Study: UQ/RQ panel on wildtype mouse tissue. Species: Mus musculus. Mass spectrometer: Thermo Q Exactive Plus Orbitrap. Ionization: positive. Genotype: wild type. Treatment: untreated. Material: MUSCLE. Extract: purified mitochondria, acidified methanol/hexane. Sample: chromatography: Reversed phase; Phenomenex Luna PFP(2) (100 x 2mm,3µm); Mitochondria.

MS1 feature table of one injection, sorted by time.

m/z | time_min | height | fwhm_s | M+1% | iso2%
838.557 | 0.07 | 1.4e4 | 7 | - | -
752.534 | 0.08 | 1.2e4 | 6 | - | -
720.564 | 0.13 | 1.6e4 | 4 | - | -
838.541 | 0.15 | 1.3e4 | 3 | - | -
787.593 | 0.15 | 2.0e4 | 12 | - | -
811.599 | 0.17 | 1.2e4 | 6 | - | -
628.521 | 0.18 | 1.2e4 | 3 | - | -
634.458 | 0.20 | 1.9e4 | 2 | - | -
838.542 | 0.22 | 1.5e4 | 4 | - | -
811.597 | 0.25 | 1.3e4 | 2 | - | -
720.564 | 0.28 | 1.6e4 | 10 | - | -
787.615 | 0.30 | 1.6e4 | 2 | - | -
752.535 | 0.30 | 1.2e4 | 7 | 38 | -
628.521 | 0.31 | 1.3e4 | 4 | - | -
628.526 | 0.32 | 1.3e4 | 2 | - | -
814.542 | 0.33 | 1.6e4 | 14 | - | -
838.543 | 0.36 | 1.5e4 | 7 | - | -
838.554 | 0.39 | 1.2e4 | 3 | - | -
816.710 | 0.39 | 1.7e4 | 5 | - | -
838.541 | 0.40 | 1.2e4 | 1 | - | -
838.555 | 0.45 | 1.8e4 | 1 | - | -
874.657 | 0.46 | 1.2e4 | 3 | - | -
905.594 | 0.46 | 1.2e4 | 7 | - | -
614.487 | 0.46 | 1.5e4 | 3 | 41 | -
819.607 | 0.46 | 1.5e4 | 2 | 55 | -
720.563 | 0.47 | 2.6e4 | 5 | 40 | -
816.712 | 0.47 | 2.4e4 | 5 | - | -
784.591 | 0.47 | 2.3e4 | 5 | - | -
768.560 | 0.47 | 2.5e4 | 5 | - | -
926.758 | 0.47 | 2.3e4 | 3 | - | -
904.590 | 0.47 | 2.0e4 | 4 | - | -
747.528 | 0.47 | 1.5e4 | 3 | - | -
777.563 | 0.47 | 1.5e4 | 2 | - | -
706.538 | 0.47 | 1.2e4 | 3 | - | -
634.455 | 0.47 | 3.7e4 | 5 | - | -
767.554 | 0.47 | 3.2e4 | 4 | - | -
902.756 | 0.47 | 3.0e4 | 3 | - | -
678.480 | 0.47 | 3.0e4 | 5 | - | -
623.505 | 0.47 | 2.2e4 | 6 | 41 | -
651.536 | 0.47 | 2.0e4 | 5 | - | -
759.579 | 0.47 | 1.9e4 | 5 | - | -
606.555 | 0.47 | 1.8e4 | 4 | - | -
742.544 | 0.47 | 1.8e4 | 3 | 44 | -
834.614 | 0.47 | 1.7e4 | 2 | 51 | -
870.702 | 0.47 | 1.6e4 | 1 | 49 | -
740.555 | 0.47 | 1.4e4 | 2 | - | -
774.562 | 0.47 | 1.4e4 | 1 | - | -
780.571 | 0.47 | 1.4e4 | 4 | 40 | -
844.676 | 0.47 | 1.3e4 | 5 | 71 | -
641.367 | 0.47 | 1.2e4 | 5 | - | -
814.542 | 0.47 | 3.2e4 | 7 | 44 | -
840.564 | 0.47 | 3.2e4 | 6 | 61 | -
846.618 | 0.47 | 2.6e4 | 7 | - | -
752.547 | 0.47 | 2.4e4 | 3 | 44 | 38
811.598 | 0.47 | 2.3e4 | 4 | - | -
723.512 | 0.47 | 2.0e4 | 3 | - | -
733.557 | 0.47 | 1.9e4 | 7 | - | -
886.763 | 0.47 | 1.9e4 | 3 | 65 | -
751.545 | 0.47 | 1.9e4 | 4 | - | -
610.625 | 0.47 | 1.6e4 | 3 | 42 | -
828.544 | 0.47 | 1.5e4 | 4 | 67 | -
914.762 | 0.47 | 1.4e4 | 3 | - | -
660.489 | 0.47 | 1.4e4 | 3 | 52 | -
621.439 | 0.47 | 1.3e4 | 2 | - | -
709.516 | 0.48 | 2.4e4 | 7 | 29 | -
756.553 | 0.48 | 2.3e4 | 15 | - | -
628.517 | 0.48 | 2.2e4 | 4 | - | -
672.526 | 0.48 | 2.1e4 | 3 | 42 | -
716.547 | 0.48 | 1.7e4 | 4 | 45 | -
642.514 | 0.48 | 1.7e4 | 4 | 33 | -
904.582 | 0.48 | 1.7e4 | 1 | - | -
809.585 | 0.48 | 1.6e4 | 4 | - | -
616.466 | 0.48 | 1.6e4 | 5 | 44 | -
833.596 | 0.48 | 1.4e4 | 5 | - | -
833.441 | 0.48 | 1.4e4 | 2 | - | -
927.761 | 0.48 | 1.3e4 | 4 | - | -
658.512 | 0.48 | 1.3e4 | 2 | - | -
693.524 | 0.48 | 1.2e4 | 3 | 66 | -
813.532 | 0.48 | 3.3e4 | 5 | - | -
954.790 | 0.48 | 3.1e4 | 3 | 62 | -
817.462 | 0.48 | 2.6e4 | 2 | 52 | -
776.566 | 0.48 | 2.2e4 | 4 | - | -
718.570 | 0.48 | 1.9e4 | 5 | - | -
838.539 | 0.48 | 1.9e4 | 5 | - | -
728.563 | 0.48 | 1.8e4 | 3 | 56 | -
688.525 | 0.48 | 1.6e4 | 3 | - | -
778.555 | 0.48 | 1.5e4 | 2 | - | -
874.672 | 0.48 | 1.4e4 | 1 | - | -
686.540 | 0.48 | 1.3e4 | 3 | 42 | -
789.631 | 0.48 | 3.5e4 | 6 | - | -
730.570 | 0.48 | 2.2e4 | 4 | 44 | -
858.707 | 0.48 | 2.1e4 | 3 | 51 | -
603.534 | 0.48 | 2.0e4 | 24 | - | -
600.470 | 0.48 | 1.8e4 | 4 | - | -
724.524 | 0.48 | 1.8e4 | 5 | - | -
702.540 | 0.48 | 1.7e4 | 4 | - | -
635.464 | 0.48 | 1.7e4 | 4 | - | -
847.626 | 0.48 | 1.6e4 | 5 | 45 | -
608.387 | 0.48 | 3.2e4 | 1 | 30 | -
652.412 | 0.48 | 2.4e4 | 1 | 35 | -
644.498 | 0.48 | 2.2e4 | 5 | 37 | -
696.433 | 0.48 | 1.8e4 | 1 | 55 | -
838.548 | 0.50 | 1.6e4 | 3 | - | -
834.602 | 0.50 | 1.2e4 | 3 | - | -
628.530 | 0.53 | 1.4e4 | 1 | - | -
816.699 | 0.62 | 1.3e4 | 2 | - | -
718.562 | 0.62 | 1.3e4 | 4 | - | -
887.565 | 0.63 | 1.2e4 | 46 | 70 | -
628.525 | 0.63 | 1.3e4 | 3 | - | -
722.500 | 0.63 | 1.6e4 | 4 | - | -
748.521 | 0.63 | 1.4e4 | 1 | - | -
749.529 | 0.64 | 1.7e4 | 7 | - | -
814.692 | 0.64 | 1.6e4 | 7 | - | -
750.538 | 0.64 | 1.9e4 | 30 | - | -
832.591 | 0.64 | 1.4e4 | 4 | - | -
752.538 | 0.65 | 1.5e4 | 5 | - | -
623.504 | 0.65 | 1.3e4 | 22 | - | -
763.609 | 0.66 | 2.3e4 | 54 | - | -
628.520 | 0.67 | 1.4e4 | 2 | - | -
740.547 | 0.67 | 1.2e4 | 1 | - | -
837.540 | 0.67 | 2.2e4 | 120 | 57 | -
816.703 | 0.67 | 1.5e4 | 1 | - | -
846.618 | 0.68 | 1.8e4 | 6 | - | -
901.747 | 0.68 | 1.6e4 | 10 | - | -
768.560 | 0.68 | 1.5e4 | 7 | - | -
838.556 | 0.68 | 1.2e4 | 1 | - | -
846.617 | 0.70 | 1.5e4 | 5 | - | -
748.517 | 0.70 | 1.3e4 | 3 | - | -
692.520 | 0.71 | 1.2e4 | 45 | - | -
718.567 | 0.71 | 1.2e4 | 3 | 58 | -
678.483 | 0.72 | 1.6e4 | 2 | - | -
627.536 | 0.72 | 3.1e4 | 206 | - | -
767.555 | 0.72 | 2.1e4 | 13 | - | -
904.590 | 0.72 | 2.0e4 | 17 | 60 | -
720.564 | 0.72 | 1.6e4 | 14 | - | -
709.511 | 0.72 | 1.8e4 | 18 | - | -
628.523 | 0.72 | 1.4e4 | 2 | - | -
787.593 | 0.73 | 1.9e4 | 8 | - | -
740.542 | 0.73 | 1.4e4 | 52 | - | -
723.511 | 0.73 | 1.3e4 | 14 | - | -
749.525 | 0.74 | 1.5e4 | 3 | - | -
681.486 | 0.74 | 1.7e4 | 22 | - | -
628.534 | 0.75 | 1.6e4 | 8 | - | -
816.701 | 0.76 | 1.5e4 | 2 | - | -
756.553 | 0.76 | 1.8e4 | 67 | - | -
767.562 | 0.76 | 1.7e4 | 2 | - | -
954.789 | 0.77 | 1.4e4 | 52 | - | -
816.712 | 0.78 | 1.7e4 | 10 | - | -
846.611 | 0.78 | 1.4e4 | 1 | - | -
768.561 | 0.78 | 1.5e4 | 9 | - | -
748.523 | 0.79 | 1.8e4 | 4 | - | -
752.540 | 0.79 | 1.3e4 | 2 | - | -
704.517 | 0.80 | 1.4e4 | 3 | 43 | -
718.567 | 0.80 | 1.2e4 | 4 | - | -
628.539 | 0.81 | 1.3e4 | 2 | - | -
660.491 | 0.82 | 1.7e4 | 2 | 40 | -
789.632 | 0.83 | 2.5e4 | 16 | - | -
846.615 | 0.83 | 1.6e4 | 3 | - | -
796.543 | 0.83 | 1.2e4 | 1 | - | -
884.595 | 0.84 | 3.0e4 | 2 | 58 | -
616.465 | 0.84 | 2.3e4 | 3 | 46 | -
784.584 | 0.84 | 1.5e4 | 72 | - | -
846.622 | 0.86 | 1.5e4 | 2 | - | -
798.544 | 0.87 | 1.7e4 | 1 | 28 | -
720.565 | 0.87 | 1.6e4 | 17 | - | -
787.593 | 0.88 | 2.2e4 | 16 | - | -
789.470 | 0.89 | 3.1e4 | 2 | - | -
688.583 | 0.89 | 1.7e4 | 2 | - | -
838.544 | 0.90 | 1.7e4 | 6 | - | -
718.552 | 0.90 | 1.6e4 | 3 | 37 | -
816.708 | 0.90 | 1.7e4 | 6 | - | -
846.617 | 0.91 | 1.9e4 | 16 | - | -
628.540 | 0.91 | 1.4e4 | 2 | - | -
795.561 | 0.91 | 1.3e4 | 3 | - | -
674.505 | 0.91 | 1.3e4 | 2 | 51 | -
628.520 | 0.92 | 1.4e4 | 3 | - | -
776.560 | 0.92 | 1.2e4 | 3 | 63 | -
630.477 | 0.94 | 1.6e4 | 2 | - | -
904.597 | 0.94 | 1.4e4 | 2 | - | -
787.614 | 0.94 | 1.9e4 | 2 | - | -
718.555 | 0.94 | 1.3e4 | 2 | - | -
810.596 | 0.95 | 2.6e4 | 71 | 51 | -
816.702 | 0.95 | 1.5e4 | 3 | - | -
628.540 | 0.96 | 1.3e4 | 1 | - | -
749.530 | 0.96 | 1.6e4 | 17 | - | -
641.367 | 0.96 | 1.2e4 | 3 | - | -
776.567 | 0.96 | 1.5e4 | 7 | - | -
718.566 | 0.97 | 1.3e4 | 5 | - | -
748.517 | 0.97 | 1.2e4 | 2 | - | -
816.712 | 0.97 | 1.5e4 | 3 | - | -
832.591 | 0.98 | 1.5e4 | 33 | - | -
767.556 | 0.98 | 1.8e4 | 19 | - | -
628.534 | 0.99 | 1.4e4 | 1 | - | -
838.543 | 0.99 | 1.2e4 | 2 | - | -
688.521 | 0.99 | 3.2e4 | 3 | 44 | 10
746.580 | 0.99 | 2.0e4 | 25 | - | -
748.536 | 1.00 | 1.2e4 | 7 | - | -
787.613 | 1.00 | 2.0e4 | 2 | - | -
838.556 | 1.00 | 1.3e4 | 5 | - | -
718.557 | 1.00 | 1.4e4 | 1 | - | -
